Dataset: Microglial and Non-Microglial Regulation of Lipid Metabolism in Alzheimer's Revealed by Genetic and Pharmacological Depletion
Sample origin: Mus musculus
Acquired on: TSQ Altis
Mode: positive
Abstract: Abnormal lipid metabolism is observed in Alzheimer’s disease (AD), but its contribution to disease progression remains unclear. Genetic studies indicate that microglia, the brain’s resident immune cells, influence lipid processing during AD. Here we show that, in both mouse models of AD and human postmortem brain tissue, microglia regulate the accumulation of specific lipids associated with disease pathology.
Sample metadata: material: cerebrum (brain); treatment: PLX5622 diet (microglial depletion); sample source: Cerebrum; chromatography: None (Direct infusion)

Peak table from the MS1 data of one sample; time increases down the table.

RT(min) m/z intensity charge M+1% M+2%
1.50 908.1 1.7e5 - - -
1.50 611.8 1.5e5 - - -
1.51 862.6 3.6e5 - - -
1.51 677.4 3.3e5 - - -
1.51 916.2 2.8e5 - - -
1.51 705.6 2.8e5 - - -
1.51 873.7 2.6e5 - - -
1.51 940.7 2.4e5 - - -
1.51 921.9 2.3e5 - - -
1.51 984.7 2.2e5 - - -
1.51 959.1 2.0e5 - - -
1.51 645.1 1.9e5 - - -
1.51 957.2 1.9e5 - - -
1.51 911.1 1.7e5 - - -
1.52 988.7 2.5e5 - - -
1.52 952.3 2.5e5 - - -
1.52 978.4 2.2e5 - - -
1.52 973.3 2.2e5 1 87 -
1.52 657.2 2.1e5 - - -
1.52 671.7 1.9e5 - - -
1.52 658.2 1.8e5 - - -
1.52 613.1 1.7e5 - - -
1.54 750.6 7.8e5 - - -
1.54 724.9 6.4e5 - - -
1.54 927.4 2.3e5 - - -
1.54 946.1 2.2e5 - - -
1.54 904.0 2.1e5 - - -
1.54 991.5 1.9e5 - - -
1.54 617.0 1.5e5 - - -
1.55 824.3 4.9e5 - - -
1.55 965.1 2.3e5 1 82 -
1.55 986.2 2.1e5 - - -
1.55 972.4 2.1e5 - - -
1.55 646.0 1.6e5 - - -
1.55 615.9 1.4e5 - - -
1.56 837.7 3.4e5 - - -
1.56 852.3 2.9e5 - - -
1.56 993.0 2.3e5 - - -
1.56 933.8 2.1e5 - - -
1.56 953.6 2.1e5 - - -
1.56 975.2 2.0e5 - - -
1.56 670.1 1.7e5 - - -
1.56 618.9 1.6e5 - - -
1.56 643.7 1.4e5 - - -
1.58 950.7 2.3e5 - - -
1.58 659.0 2.0e5 - - -
1.59 929.3 2.5e5 - - -
1.59 999.0 2.1e5 - - -
1.59 647.3 1.9e5 - - -
1.59 964.2 1.9e5 - - -
1.59 962.3 1.7e5 - - -
1.59 665.0 1.7e5 - - -
1.60 914.1 4.6e5 - - -
1.60 968.4 2.2e5 - - -
1.60 941.2 2.1e5 - - -
1.60 660.3 1.4e5 - - -
1.62 717.4 3.7e5 - - -
1.62 942.4 2.7e5 - - -
1.62 906.0 2.7e5 - - -
1.62 895.9 2.1e5 - - -
1.62 644.2 1.3e5 - - -
1.63 730.0 3.4e5 - - -
1.63 953.2 2.4e5 - - -
1.63 883.9 2.2e5 - - -
1.63 602.6 1.9e5 - - -
1.63 662.9 1.4e5 - - -
1.63 685.9 1.4e5 - - -
1.63 617.8 1.2e5 - - -
1.64 871.1 3.0e5 - - -
1.64 926.8 2.3e5 - - -
1.64 634.1 2.1e5 - - -
1.64 955.9 2.1e5 - - -
1.64 661.0 1.7e5 - - -
1.64 605.6 1.6e5 - - -
1.64 614.0 1.6e5 - - -
1.66 651.1 2.4e5 - - -
1.66 928.7 2.1e5 - - -
1.66 984.2 2.0e5 - - -
1.66 910.1 1.9e5 - - -
1.66 637.5 1.8e5 - - -
1.67 944.8 2.0e5 - - -
1.67 967.9 1.9e5 - - -
1.68 726.2 3.1e5 - - -
1.68 845.3 2.8e5 - - -
1.68 932.8 2.1e5 - - -
1.68 957.7 2.1e5 - - -
1.70 945.7 2.5e5 - - -
1.70 908.3 2.3e5 - - -
1.70 978.9 2.2e5 - - -
1.70 702.7 2.1e5 - - -
1.70 983.5 2.1e5 - - -
1.70 921.2 2.1e5 - - -
1.71 917.8 2.6e5 - - -
1.71 946.6 2.4e5 - - -
1.71 893.3 2.3e5 - - -
1.71 926.1 2.2e5 - - -
1.71 623.0 2.1e5 - - -
1.71 972.8 2.1e5 - - -
1.71 991.4 2.0e5 - - -
1.71 678.4 1.7e5 - - -
1.71 939.0 1.7e5 - - -
1.72 884.4 2.7e5 - - -
1.72 943.6 2.3e5 - - -
1.72 885.1 1.8e5 - - -
1.72 918.2 1.5e5 - - -
1.74 859.7 4.0e5 - - -
1.74 880.1 2.4e5 - - -
1.74 895.1 2.2e5 - - -
1.74 924.2 2.1e5 - - -
1.74 982.9 1.8e5 - - -
1.74 605.4 1.8e5 - - -
1.75 748.8 6.9e5 - - -
1.75 860.6 4.4e5 - - -
1.75 864.7 3.8e5 - - -
1.75 677.1 2.5e5 - - -
1.75 891.2 2.3e5 - - -
1.75 638.8 2.1e5 1 55 -
1.75 970.3 2.1e5 - - -
1.75 973.7 2.0e5 1 91 -
1.75 925.0 2.0e5 - - -
1.75 641.7 1.9e5 - - -
1.75 616.3 1.5e5 - - -
1.76 959.1 2.5e5 1 76 -
1.76 975.5 2.1e5 - - -
1.76 969.3 2.1e5 - - -
1.76 608.9 1.7e5 - - -
1.78 948.9 2.3e5 - - -
1.78 951.7 2.2e5 - - -
1.78 614.9 2.0e5 - - -
1.78 919.8 1.6e5 - - -
1.78 660.2 1.4e5 - - -
1.78 606.3 1.3e5 - - -
1.78 607.9 1.2e5 - - -
1.79 745.3 3.1e5 - - -
1.79 718.8 2.7e5 - - -
1.79 936.3 2.5e5 - - -
1.79 876.1 2.4e5 - - -
1.79 745.8 2.3e5 - - -
1.79 714.8 2.2e5 - - -
1.79 991.0 2.2e5 - - -
1.79 953.6 2.1e5 - - -
1.79 943.6 2.1e5 - - -
1.79 964.2 2.0e5 - - -
1.79 652.6 2.0e5 - - -
1.79 666.4 1.7e5 - - -
1.79 611.7 1.4e5 - - -
1.80 712.0 3.2e5 - - -
1.80 717.8 2.6e5 - - -
1.80 688.6 2.4e5 - - -
1.80 938.6 2.3e5 1 93 -
1.80 981.6 2.0e5 - - -
1.80 645.8 1.8e5 - - -
1.80 640.9 1.7e5 - - -
1.80 645.1 1.4e5 - - -
1.82 983.3 2.4e5 - - -
1.82 945.3 2.2e5 - - -
1.82 685.1 1.5e5 - - -
1.83 704.9 1.8e5 - - -
1.83 636.9 1.6e5 - - -
1.83 907.2 1.5e5 - - -
1.84 746.3 8.5e5 - - -
1.84 935.7 2.2e5 - - -
1.84 889.2 2.0e5 - - -
1.86 884.2 2.4e5 - - -
1.86 949.9 2.0e5 - - -
1.86 605.1 1.6e5 - - -
1.86 668.1 1.3e5 - - -
1.87 655.1 1.7e5 - - -
1.88 983.9 1.9e5 - - -
1.88 873.2 1.7e5 - - -
1.88 662.0 1.5e5 - - -
1.88 606.8 1.2e5 - - -
1.90 857.8 2.7e5 - - -
1.90 652.0 1.5e5 - - -
1.91 629.2 2.2e5 - - -
1.95 721.1 2.6e5 - - -
